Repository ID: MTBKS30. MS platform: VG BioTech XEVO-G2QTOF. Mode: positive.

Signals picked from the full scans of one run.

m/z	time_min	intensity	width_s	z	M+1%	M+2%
355.105	3.66	2.3e2	2	-	-	-
233.094	3.66	1.8e2	2	-	-	-
202.948	3.66	1.5e2	2	-	-	-
154.990	3.66	2.7e2	2	-	-	-
355.092	3.66	2.1e2	1	-	-	-
391.076	3.66	2.0e2	3	-	-	-
209.120	3.66	1.5e2	8	-	-	-
125.098	3.66	1.2e2	4	-	-	-
202.954	3.67	1.4e2	3	-	-	-
182.986	3.68	3.2e2	17	-	-	-
153.128	3.68	1.6e2	8	-	-	-
184.989	3.68	1.4e2	8	-	-	-
353.083	3.68	1.3e2	2	-	-	-
129.020	3.68	1.3e2	1	-	-	-
233.085	3.68	1.2e2	2	-	-	-
113.967	3.68	1.7e2	1	-	-	-
147.046	3.68	2.2e2	2	-	-	-
148.060	3.68	1.4e2	3	-	-	-
158.006	3.69	2.4e2	2	-	-	-
207.141	3.69	1.6e2	2	-	-	-
354.093	3.69	1.4e2	2	-	-	-
130.011	3.70	1.5e2	2	-	-	-
183.099	3.70	1.2e2	3	-	-	-
111.984	3.70	1.8e2	3	-	-	-
199.991	3.70	1.7e2	4	-	-	-
158.003	3.71	3.8e2	16	-	-	-
188.958	3.71	2.2e2	2	-	-	-
156.965	3.71	1.7e2	3	-	-	-
535.613	3.71	1.5e2	2	-	-	-
181.119	3.71	1.2e2	2	-	-	-
455.129	3.71	1.2e2	4	-	-	-
167.108	3.72	1.3e2	4	-	-	-
96.962	3.72	1.6e2	5	-	-	-
434.200	3.72	1.5e2	6	-	-	-
171.152	3.76	1.5e2	5	-	-	-
113.966	3.76	1.2e2	5	-	-	-
611.163	3.77	3.2e2	5	-	-	-
147.116	3.77	1.3e2	4	-	-	-
934.286	3.77	2.4e2	5	-	-	-
207.135	3.77	2.0e2	7	-	-	-
144.084	3.77	1.9e2	8	-	-	-
189.125	3.78	1.3e2	9	-	-	-
918.235	3.79	2.0e2	5	1	42	-
295.095	3.79	1.7e2	4	-	-	-
189.130	3.79	1.5e2	4	-	-	-
149.932	3.80	1.2e2	4	-	-	-
165.055	3.81	3.0e2	3	-	-	-
137.097	3.81	2.2e2	4	-	-	-
918.263	3.81	1.9e2	5	-	-	-
113.961	3.81	1.9e2	5	-	-	-
932.279	3.81	2.3e2	3	-	-	-
195.099	3.83	2.0e2	5	-	-	-
199.994	3.83	1.3e2	6	-	-	-
182.982	3.83	2.6e2	7	-	-	-
143.037	3.83	1.4e2	7	-	-	-
283.062	3.84	1.7e2	6	-	-	-
155.106	3.84	1.4e2	2	-	-	-
518.140	3.84	1.4e2	4	-	-	-
242.982	3.84	1.4e2	5	-	-	-
184.986	3.84	1.3e2	6	-	-	-
235.177	3.85	1.9e2	2	-	-	-
359.166	3.85	1.7e2	3	-	-	-
181.122	3.85	1.7e2	4	-	-	-
202.948	3.85	1.3e2	10	-	-	-
207.139	3.85	3.6e2	1	-	-	-
284.132	3.85	2.8e2	1	-	-	-
159.960	3.85	1.3e2	5	-	-	-
151.112	3.86	1.5e2	4	-	-	-
572.269	3.86	2.0e2	5	-	-	-
355.100	3.86	2.0e2	8	-	-	-
207.135	3.87	3.3e2	4	-	-	-
141.960	3.87	2.8e2	1	-	-	-
183.102	3.87	2.6e2	2	-	-	-
199.987	3.87	2.6e2	10	-	-	-
129.018	3.87	2.3e2	1	-	-	-
917.253	3.87	2.0e2	2	-	-	-
235.174	3.87	1.6e2	3	-	-	-
179.103	3.87	1.4e2	3	-	-	-
171.102	3.87	1.2e2	4	-	-	-
112.018	3.87	3.6e2	5	-	-	-
113.963	3.87	2.1e2	13	-	-	-
96.961	3.87	1.5e2	5	-	-	-
202.955	3.87	1.2e2	1	-	-	-
190.957	3.88	1.8e2	4	-	-	-
139.108	3.90	1.2e2	5	-	-	-
111.078	3.91	1.3e2	6	-	-	-
511.196	3.91	2.2e2	2	-	-	-
111.985	3.91	2.0e2	6	-	-	-
197.115	3.91	1.6e2	2	-	-	-
449.108	3.91	1.4e2	6	-	-	-
188.957	3.91	1.3e2	4	-	-	-
609.152	3.91	1.2e2	7	-	-	-
628.193	3.92	1.8e2	3	-	-	-
181.121	3.92	1.7e2	3	-	-	-
343.084	3.92	1.6e2	3	-	-	-
147.930	3.92	1.2e2	5	-	-	-
123.082	3.93	1.5e2	6	-	-	-
109.101	3.93	1.2e2	6	-	-	-
581.169	3.94	3.1e2	3	-	-	-
563.152	3.94	2.4e2	4	-	-	-
363.135	3.94	1.6e2	3	-	-	-
223.988	3.95	1.7e2	4	-	-	-
153.009	3.95	1.4e2	3	-	-	-
163.132	3.96	3.7e2	3	-	-	-
154.994	3.96	1.8e2	2	-	-	-
111.023	3.97	3.1e2	3	-	-	-
207.139	3.97	1.9e2	3	-	-	-
171.993	3.97	2.7e2	4	-	-	-
112.018	3.97	2.5e2	2	-	-	-
363.149	3.97	1.8e2	2	-	-	-
129.016	3.97	1.4e2	1	-	-	-
210.157	3.97	1.4e2	2	-	-	-
484.206	3.97	1.2e2	7	-	-	-
253.143	3.97	1.2e2	3	-	-	-
149.931	3.97	2.3e2	1	-	-	-
947.280	3.97	2.2e2	5	-	-	-
154.990	3.97	2.1e2	1	-	-	-
916.249	3.97	1.3e2	4	-	-	-
169.975	3.98	3.7e2	4	-	-	-
125.097	3.98	1.2e2	2	-	-	-
133.102	3.98	2.2e2	1	-	-	-
130.009	3.98	2.2e2	2	-	-	-
202.952	3.98	1.7e2	2	-	-	-
612.170	3.98	1.3e2	3	-	-	-
195.991	3.98	1.2e2	2	-	-	-
916.232	3.98	1.2e2	4	-	-	-
159.966	3.98	2.0e2	2	-	-	-
139.114	3.98	1.4e2	2	-	-	-
112.023	3.98	1.2e2	4	-	-	-
147.932	3.99	1.5e2	3	-	-	-
199.985	3.99	1.6e2	2	-	-	-
227.163	3.99	1.4e2	1	-	-	-
190.953	3.99	1.2e2	2	-	-	-
155.107	3.99	1.7e2	2	-	-	-
343.087	3.99	1.6e2	1	-	-	-
184.990	3.99	1.5e2	4	-	-	-
650.225	4.00	1.4e2	2	-	-	-
129.015	4.00	1.2e2	1	-	-	-
111.984	4.00	1.6e2	7	-	-	-
157.083	4.01	1.5e2	2	-	-	-
139.988	4.01	1.6e2	1	-	-	-
837.277	4.01	1.3e2	2	-	-	-
167.106	4.01	1.9e2	10	-	-	-
836.310	4.01	1.8e2	2	1	78	-
156.967	4.01	1.2e2	13	-	-	-
219.103	4.02	2.7e2	4	-	-	-
371.207	4.02	1.4e2	5	-	-	-
219.098	4.02	2.8e2	2	-	-	-
206.082	4.02	2.5e2	4	-	-	-
932.241	4.02	1.6e2	1	-	-	-
465.097	4.02	1.5e2	2	-	-	-
155.110	4.03	1.6e2	1	-	-	-
169.085	4.03	1.2e2	4	-	-	-
223.989	4.03	1.2e2	1	-	-	-
141.954	4.03	2.2e2	5	-	-	-
190.960	4.03	1.5e2	6	-	-	-
207.139	4.03	1.4e2	5	-	-	-
199.990	4.03	2.7e2	4	-	-	-
355.104	4.03	2.0e2	4	-	-	-
572.274	4.03	1.9e2	4	-	-	-
102.013	4.03	1.8e2	6	-	-	-
202.949	4.03	1.6e2	7	-	-	-
89.506	4.06	2.3e2	4	-	-	-
518.009	4.07	1.7e2	7	-	-	-
159.964	4.08	2.1e2	5	-	-	-
503.061	4.09	2.8e2	4	-	-	-
209.153	4.09	2.4e2	4	-	-	-
184.986	4.09	2.2e2	8	-	-	-
158.001	4.10	2.7e2	6	-	-	-
227.165	4.11	1.5e2	4	-	-	-
191.142	4.12	3.3e2	6	-	-	-
285.037	4.13	2.2e2	3	-	-	-
452.108	4.14	3.7e2	4	-	-	-
755.418	4.15	2.4e2	5	-	-	-
141.090	4.15	2.4e2	9	-	-	-
181.120	4.15	1.7e2	5	-	-	-
643.171	4.15	1.5e2	5	-	-	-
112.017	4.17	3.0e2	8	-	-	-
821.293	4.17	2.2e2	4	-	-	-
757.433	4.20	3.7e2	3	-	-	-
653.148	4.20	1.7e2	3	-	-	-
96.960	4.20	1.4e2	13	-	-	-
129.018	4.20	1.3e2	12	-	-	-
315.131	4.20	3.3e2	3	-	-	-
158.000	4.20	3.2e2	4	-	-	-
110.022	4.20	2.6e2	8	-	-	-
197.119	4.20	1.6e2	9	-	-	-
595.184	4.21	2.9e2	4	-	-	-
835.280	4.21	2.8e2	3	-	-	-
141.958	4.21	2.4e2	9	-	-	-
921.529	4.21	2.0e2	2	-	-	-
149.932	4.21	1.6e2	4	-	-	-
186.959	4.22	3.6e2	5	-	-	-
613.192	4.22	2.8e2	3	-	-	-
163.037	4.22	2.6e2	6	-	-	-
596.425	4.22	2.2e2	2	-	-	-
182.960	4.22	1.4e2	8	-	-	-
139.113	4.22	1.2e2	3	-	-	-
143.042	4.22	1.9e2	4	-	-	-
550.097	4.22	1.8e2	2	-	-	-
154.991	4.23	2.3e2	24	-	-	-
835.273	4.23	2.2e2	3	-	-	-
205.124	4.23	1.4e2	3	-	-	-
295.104	4.23	1.4e2	2	-	-	-
834.284	4.24	3.5e2	3	-	-	-
414.223	4.24	1.8e2	2	-	-	-
111.984	4.24	1.6e2	4	-	-	-
301.036	4.24	3.4e2	2	-	-	-
625.164	4.24	2.8e2	1	-	-	-
171.994	4.24	2.2e2	6	-	-	-
527.196	4.24	2.1e2	3	-	-	-
182.964	4.24	1.3e2	7	-	-	-
652.251	4.25	2.2e2	3	-	-	-
163.039	4.25	1.9e2	3	-	-	-
435.162	4.25	1.6e2	3	-	-	-
652.223	4.25	1.3e2	3	-	-	-
155.108	4.25	1.2e2	4	-	-	-
581.206	4.26	1.6e2	5	-	-	-
89.506	4.26	1.3e2	5	-	-	-
293.120	4.27	1.6e2	2	-	-	-
197.116	4.28	2.6e2	5	-	-	-
156.964	4.28	1.2e2	6	-	-	-
436.377	4.28	1.2e2	6	-	-	-
465.104	4.29	1.6e2	4	-	-	-
653.146	4.30	1.7e2	6	-	-	-
767.134	4.30	1.5e2	4	-	-	-
147.930	4.31	1.9e2	7	-	-	-
629.156	4.31	1.6e2	5	-	-	-
593.377	4.34	1.3e2	4	-	-	-
195.138	4.34	1.3e2	6	-	-	-
650.211	4.34	1.2e2	4	-	-	-
181.121	4.35	1.5e2	14	-	-	-
199.987	4.35	2.8e2	8	-	-	-
483.198	4.35	2.3e2	6	-	-	-
184.986	4.35	1.9e2	12	-	-	-
210.153	4.35	1.3e2	5	-	-	-
219.136	4.35	1.2e2	4	-	-	-
409.157	4.37	2.9e2	3	-	-	-
593.360	4.37	1.9e2	7	-	-	-
112.020	4.37	1.9e2	3	-	-	-
255.161	4.37	1.6e2	6	-	-	-
137.097	4.38	3.2e2	7	-	-	-
406.195	4.38	2.6e2	4	2	71	-
757.443	4.38	1.8e2	4	-	-	-
595.383	4.39	3.4e2	5	-	-	-
254.151	4.39	2.2e2	5	-	-	-
761.478	4.40	2.3e2	6	-	-	-
141.958	4.40	2.2e2	8	-	-	-
199.983	4.40	2.1e2	16	-	-	-
184.982	4.40	1.5e2	9	-	-	-
163.043	4.41	2.4e2	12	-	-	-
102.012	4.41	1.6e2	5	-	-	-
870.512	4.42	2.5e2	2	-	-	-
163.036	4.42	1.8e2	14	-	-	-
182.982	4.43	3.3e2	2	-	-	-
171.992	4.43	3.1e2	14	-	-	-
371.211	4.43	2.0e2	5	-	-	-
141.091	4.44	3.4e2	14	-	-	-
210.157	4.44	1.5e2	9	-	-	-
143.039	4.44	1.3e2	12	-	-	-
744.936	4.48	2.1e2	4	-	-	-
149.930	4.48	1.8e2	16	-	-	-
171.146	4.48	1.6e2	9	-	-	-
155.107	4.48	1.3e2	9	-	-	-
835.257	4.48	3.6e2	8	-	-	-
128.947	4.48	2.4e2	8	-	-	-
745.133	4.48	2.1e2	7	-	-	-
169.975	4.50	3.6e2	4	-	-	-
637.266	4.50	1.3e2	7	-	-	-
744.482	4.51	2.1e2	5	-	-	-
449.104	4.54	3.1e2	5	-	-	-
371.201	4.54	2.2e2	4	-	-	-
598.416	4.54	2.0e2	4	-	-	-
145.050	4.54	1.5e2	10	-	-	-
371.217	4.54	1.5e2	5	-	-	-
486.701	4.55	3.2e2	8	-	-	-
149.132	4.55	1.9e2	5	-	-	-
497.215	4.55	1.8e2	5	-	-	-
488.217	4.56	3.1e2	7	-	-	-
433.332	4.56	2.9e2	5	-	-	-
163.061	4.56	2.0e2	8	-	-	-
163.040	4.56	1.2e2	7	-	-	-
918.475	4.57	2.7e2	4	-	-	-
464.127	4.60	2.4e2	4	-	-	-
185.115	4.60	1.5e2	6	-	-	-
418.366	4.60	1.5e2	7	-	-	-
580.430	4.61	2.5e2	6	-	-	-
580.416	4.61	2.4e2	4	-	-	-
171.996	4.61	2.1e2	6	-	-	-
188.960	4.61	1.4e2	4	-	-	-
139.987	4.61	1.3e2	4	-	-	-
889.483	4.61	1.2e2	3	-	-	-
195.137	4.61	1.2e2	5	-	-	-
211.133	4.62	2.1e2	7	-	-	-
581.201	4.62	1.9e2	3	-	-	-
156.966	4.62	1.4e2	5	-	-	-
835.290	4.62	2.3e2	2	-	-	-
594.374	4.62	1.6e2	2	-	-	-
130.004	4.63	1.3e2	4	-	-	-
181.122	4.63	1.6e2	5	-	-	-
147.934	4.63	1.4e2	11	-	-	-
904.496	4.64	1.3e2	4	-	-	-
920.504	4.64	4.0e2	6	-	-	-
130.007	4.64	2.6e2	13	-	-	-
593.364	4.65	3.2e2	4	-	-	-
527.190	4.65	2.0e2	2	-	-	-
159.963	4.65	1.7e2	8	-	-	-
625.165	4.65	1.4e2	1	-	-	-
509.184	4.66	3.4e2	3	-	-	-
594.386	4.66	2.7e2	6	-	-	-
590.280	4.67	1.9e2	4	-	-	-
433.239	4.67	3.7e2	3	-	-	-
594.398	4.67	3.4e2	4	-	-	-
191.147	4.67	2.1e2	4	-	-	-
573.264	4.67	1.7e2	4	-	-	-
757.432	4.67	1.4e2	4	-	-	-
597.388	4.67	1.2e2	4	-	-	-
554.251	4.68	2.0e2	4	-	-	-
163.036	4.68	1.8e2	5	-	-	-
119.084	4.68	1.5e2	2	-	-	-
555.267	4.68	1.3e2	2	-	-	-
590.271	4.69	2.9e2	2	-	-	-
171.101	4.69	2.7e2	2	-	-	-
596.405	4.69	1.8e2	2	1	53	-
195.134	4.69	1.8e2	2	-	-	-
111.984	4.69	1.4e2	6	-	-	-
277.636	4.70	2.8e2	3	-	-	-
835.258	4.70	2.1e2	1	-	-	-
253.141	4.70	1.6e2	3	-	-	-
663.258	4.70	1.6e2	3	-	-	-
156.965	4.71	2.3e2	3	-	-	-
743.473	4.71	2.0e2	1	-	-	-
182.985	4.71	2.8e2	2	-	-	-
147.932	4.71	2.2e2	1	-	-	-
197.115	4.71	1.8e2	2	-	-	-
163.040	4.71	1.8e2	6	-	-	-
173.151	4.71	1.8e2	3	-	-	-
171.146	4.71	1.8e2	1	-	-	-
202.951	4.71	1.2e2	4	-	-	-
169.976	4.71	3.8e2	7	-	-	-
112.018	4.71	3.5e2	4	-	-	-
432.352	4.71	3.1e2	1	-	-	-
580.420	4.71	2.4e2	4	-	-	-
199.989	4.71	2.0e2	5	-	-	-
661.232	4.71	1.2e2	2	-	-	-
663.240	4.72	1.4e2	1	-	-	-
514.289	4.72	2.7e2	2	-	-	-
145.047	4.72	1.6e2	2	-	-	-
130.010	4.72	2.4e2	3	-	-	-
125.093	4.72	2.3e2	3	-	-	-
565.218	4.72	2.0e2	4	-	-	-
431.317	4.72	1.8e2	1	-	-	-
565.197	4.72	1.8e2	6	-	-	-
197.155	4.72	1.3e2	4	-	-	-
836.313	4.72	1.2e2	4	-	-	-
154.990	4.73	2.5e2	11	-	-	-
125.097	4.73	2.5e2	5	-	-	-
816.271	4.73	2.0e2	3	1	74	-
90.504	4.73	1.6e2	1	-	-	-
917.475	4.73	1.4e2	5	-	-	-
184.984	4.73	2.1e2	8	-	-	-
574.273	4.73	1.7e2	4	-	-	-
141.957	4.76	1.9e2	6	-	-	-
143.107	4.76	1.8e2	3	-	-	-
509.187	4.76	3.5e2	8	-	-	-
631.200	4.76	2.9e2	3	-	-	-
611.167	4.76	2.1e2	3	-	-	-
211.128	4.76	2.1e2	6	-	-	-
634.229	4.76	1.9e2	5	-	-	-
199.982	4.76	1.3e2	4	-	-	-
919.472	4.78	3.2e2	4	-	-	-
593.165	4.78	2.2e2	3	-	-	-
509.180	4.79	3.3e2	7	-	-	-
449.105	4.79	1.9e2	2	-	-	-
140.995	4.79	1.2e2	3	-	-	-
544.212	4.80	1.7e2	3	-	-	-
139.111	4.80	1.5e2	3	-	-	-
779.246	4.80	1.2e2	3	-	-	-
570.251	4.81	4.0e2	2	1	36	-
285.631	4.81	2.4e2	3	-	-	-
836.266	4.81	1.3e2	3	-	-	-
141.984	4.81	1.2e2	5	-	-	-
565.150	4.81	1.2e2	4	-	-	-
590.273	4.81	2.9e2	3	-	-	-
588.255	4.81	2.3e2	3	-	-	-
184.989	4.82	2.1e2	4	-	-	-
625.182	4.82	1.4e2	4	-	-	-
778.268	4.82	1.9e2	3	-	-	-
762.250	4.83	2.6e2	3	-	-	-
203.122	4.83	2.0e2	6	-	-	-
625.154	4.83	1.3e2	1	-	-	-
528.200	4.83	1.2e2	3	-	-	-
527.186	4.83	3.9e2	3	-	-	-
141.960	4.83	2.2e2	5	-	-	-
139.986	4.83	1.8e2	8	-	-	-
919.504	4.83	1.6e2	2	-	-	-
820.272	4.83	1.4e2	3	-	-	-
607.150	4.84	2.1e2	3	-	-	-
762.277	4.84	1.8e2	3	-	-	-
199.985	4.84	1.6e2	7	-	-	-
